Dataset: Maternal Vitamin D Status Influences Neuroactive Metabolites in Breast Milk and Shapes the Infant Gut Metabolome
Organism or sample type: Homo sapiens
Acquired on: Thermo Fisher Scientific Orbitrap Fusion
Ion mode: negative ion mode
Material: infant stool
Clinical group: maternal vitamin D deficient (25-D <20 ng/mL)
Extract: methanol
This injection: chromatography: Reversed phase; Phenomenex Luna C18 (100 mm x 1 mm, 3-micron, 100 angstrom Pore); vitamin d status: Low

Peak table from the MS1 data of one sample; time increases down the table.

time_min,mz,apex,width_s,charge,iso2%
0.05,337.861,6.1e4,3,-,-
0.05,408.788,5.7e4,3,-,-
0.05,628.719,5.0e4,3,1,-
0.05,552.724,3.1e4,4,1,-
0.05,334.843,2.6e4,4,-,-
0.05,185.950,1.6e4,4,-,-
0.05,123.946,8.5e4,6,-,-
0.10,145.051,4.3e4,5,-,-
0.11,337.862,3.3e4,3,-,-
0.16,121.029,4.0e4,9,-,-
0.16,145.051,3.9e4,4,-,-
0.17,123.946,6.4e4,3,-,-
0.17,102.949,8.0e4,6,-,-
0.17,337.861,2.9e4,3,-,-
0.20,202.072,1.9e4,9,-,-
0.23,337.861,2.8e4,6,-,-
0.23,123.946,6.1e4,3,-,-
0.23,116.928,5.2e4,4,-,-
0.25,129.056,8.5e4,15,-,-
0.28,116.928,9.8e4,3,-,-
0.28,102.949,7.6e4,4,-,-
0.28,112.986,4.8e4,6,-,-
0.29,145.051,3.9e4,4,-,-
0.32,117.019,6.7e4,6,-,-
0.32,102.949,6.2e4,3,-,-
0.34,144.067,7.3e4,5,-,-
0.34,121.029,4.3e4,2,-,-
0.36,202.086,1.6e4,8,-,-
0.39,202.071,1.6e4,4,-,-
0.40,337.862,2.1e4,4,-,-
0.42,102.949,6.5e4,5,-,-
0.43,145.051,4.2e4,3,-,-
0.43,192.929,3.7e4,6,-,-
0.43,146.923,3.5e4,25,-,-
0.44,180.989,2.2e4,43,-,-
0.45,102.949,5.8e4,3,-,-
0.46,202.085,1.6e4,3,-,-
0.47,129.056,8.7e4,36,-,-
0.47,112.986,5.1e4,11,-,-
0.47,145.051,4.2e4,2,-,-
0.49,117.019,6.7e4,3,-,-
0.52,102.949,5.8e4,5,-,-
0.52,337.862,1.8e4,5,-,-
0.53,192.929,3.5e4,3,-,-
0.54,202.071,1.9e4,4,-,-
0.55,207.931,8.5e4,7,-,-
0.55,117.019,5.9e4,3,-,-
0.55,145.051,4.3e4,4,-,-
0.57,145.051,3.8e4,6,-,-
0.59,189.932,3.0e4,19,-,-
0.60,123.946,5.2e4,24,-,-
0.60,337.861,2.1e4,9,-,-
0.61,207.931,1.1e5,4,-,-
0.61,192.929,3.8e4,5,-,-
0.62,102.949,6.5e4,9,-,-
0.62,189.932,3.0e4,49,1,-
0.63,145.931,1.1e5,15,-,-
0.65,192.929,3.5e4,3,-,-
0.66,202.071,2.2e4,10,-,-
0.67,112.986,4.5e4,5,-,-
0.68,207.931,1.2e5,4,-,-
0.69,123.946,4.9e4,30,-,-
0.69,202.084,1.8e4,55,-,-
0.70,601.717,1.5e4,26,-,-
0.70,192.929,4.0e4,5,-,-
0.71,455.787,3.2e4,65,-,-
0.71,337.862,1.9e4,11,-,-
0.72,112.985,4.6e4,2,-,-
0.72,145.051,3.4e4,2,-,-
0.74,121.029,3.5e4,13,-,-
0.75,466.794,1.8e4,24,-,-
0.76,145.051,3.3e4,2,-,-
0.76,114.934,2.3e4,22,-,-
0.76,202.071,1.8e4,5,-,-
0.76,144.067,6.3e4,6,-,-
0.77,117.929,5.2e4,16,-,-
0.79,102.949,4.7e4,6,-,-
0.80,305.860,4.3e4,55,-,-
0.81,117.929,5.5e4,3,-,-
0.81,644.714,1.6e4,37,-,-
0.83,112.986,4.8e4,8,-,-
0.85,117.929,5.5e4,2,-,-
0.88,117.929,6.0e4,3,-,-
0.88,112.986,4.5e4,3,-,-
0.92,117.019,5.7e4,3,1,-
0.92,192.929,4.1e4,5,-,-
0.92,114.934,2.8e4,8,-,-
0.94,498.784,9.6e4,52,-,-
0.94,117.929,6.7e4,4,-,-
0.95,202.085,1.5e4,7,-,-
0.96,129.056,8.0e4,8,-,-
0.96,192.929,3.7e4,3,-,-
0.96,290.854,3.4e4,57,-,-
1.01,202.071,2.3e4,13,-,-
1.01,496.789,2.0e4,50,-,-
1.03,112.986,4.3e4,9,-,-
1.04,144.067,6.3e4,22,-,-
1.04,121.029,3.4e4,16,-,-
1.05,146.923,2.9e4,3,-,-
1.06,407.781,2.6e4,41,-,-
1.07,117.929,7.2e4,6,-,-
1.07,192.929,3.6e4,6,-,-
1.07,162.893,2.5e4,58,-,-
1.09,145.051,3.9e4,13,-,-
1.11,160.893,1.9e4,64,-,-
1.13,146.923,2.8e4,3,-,-
1.17,306.859,2.0e4,53,-,-
1.19,144.067,6.0e4,3,-,-
1.19,353.856,1.5e4,8,-,-
1.20,192.929,3.8e4,9,-,-
1.20,159.894,1.7e4,62,-,-
1.20,202.071,1.6e4,4,-,-
1.21,309.856,7.4e4,48,1,-
1.21,116.035,1.7e4,69,-,-
1.26,236.926,2.8e4,49,-,-
1.26,383.856,1.5e4,34,-,-
1.27,500.784,4.3e4,32,1,-
1.27,202.071,1.5e4,6,-,-
1.28,145.051,3.2e4,4,-,-
1.29,353.856,1.8e4,2,-,-
1.30,225.897,3.5e4,37,-,-
1.30,378.778,3.1e4,29,-,-
1.30,311.852,2.7e4,42,-,-
1.30,236.929,5.9e4,52,-,-
1.30,146.923,3.2e4,12,-,-
1.32,123.946,3.7e4,21,-,-
1.32,615.711,2.4e4,43,1,-
1.32,502.780,2.0e4,20,-,-
1.32,274.859,1.9e4,53,-,-
1.32,350.858,4.7e4,37,-,-
1.32,192.929,3.8e4,7,-,-
1.32,237.930,2.7e4,50,-,-
1.32,239.903,2.3e4,51,-,-
1.33,117.929,8.2e4,27,1,-
1.33,121.029,4.0e4,5,-,-
1.34,144.067,6.0e4,7,-,-
1.34,145.051,3.0e4,2,-,-
1.34,171.910,1.8e4,54,-,-
1.35,202.071,1.7e4,4,-,-
1.36,114.934,3.7e4,64,-,-
1.37,469.781,6.5e4,42,1,-
1.38,261.851,1.1e5,38,-,-
1.38,146.923,3.0e4,10,-,-
1.38,101.941,2.2e4,53,-,-
1.38,320.864,1.9e4,52,-,-
1.38,262.851,1.8e4,27,-,-
1.38,205.936,1.6e4,16,-,-
1.38,515.787,2.1e4,32,-,-
1.38,353.856,1.8e4,5,-,-
1.39,145.051,3.6e4,8,-,-
1.40,233.931,9.1e4,55,-,-
1.40,102.949,2.9e4,12,-,-
1.40,285.908,1.8e4,43,-,-
1.40,121.029,3.6e4,4,-,-
1.42,158.978,5.1e4,2,-,-
1.42,192.929,3.0e4,9,-,-
1.44,118.927,2.4e4,59,-,-
1.45,146.939,1.1e5,7,-,-
1.45,144.067,6.3e4,88,-,-
1.46,129.056,8.0e4,28,-,-
1.46,306.909,1.8e4,3,-,-
1.47,121.029,3.5e4,5,-,-
1.48,160.976,8.9e4,2,-,-
1.48,482.812,1.7e4,11,-,-
1.49,466.834,6.3e4,9,1,13
1.49,421.836,2.8e4,10,1,50
1.53,162.982,2.7e4,3,-,-
1.53,320.886,4.1e4,10,-,-
1.54,420.889,2.0e4,8,1,61
1.54,479.864,1.8e4,8,-,-
1.55,418.889,3.7e4,8,-,-
1.55,519.844,3.1e4,6,1,32
1.56,365.884,9.5e4,10,1,-
1.56,230.909,7.7e4,10,1,17
1.56,516.897,4.7e4,6,1,36
1.56,405.864,4.5e4,7,-,-
1.56,503.867,3.7e4,6,1,37
1.56,246.886,3.0e4,10,-,-
1.56,500.920,2.9e4,6,1,56
1.56,132.981,2.8e4,12,-,-
1.56,434.866,2.5e4,8,-,-
1.56,273.911,2.0e4,9,-,-
1.57,389.886,1.1e5,7,1,31
1.57,290.948,9.8e4,10,1,15
1.57,156.963,6.0e4,5,-,-
1.57,304.914,4.5e4,7,-,-
1.57,349.906,3.6e4,10,-,-
1.57,202.072,1.9e4,9,-,-
1.57,200.953,3.5e4,10,-,-
1.57,321.911,2.6e4,9,1,-
1.57,418.895,2.0e4,5,-,-
1.57,289.922,1.7e4,11,-,-
1.57,419.890,1.6e4,8,-,-
1.58,308.905,2.1e4,11,-,-
1.58,276.954,1.6e4,7,-,-
1.59,146.961,6.1e4,11,-,-
1.59,306.925,3.9e4,10,-,-
1.59,115.921,2.0e4,38,-,-
1.59,128.968,1.9e4,8,-,-
1.60,117.929,6.5e4,6,-,-
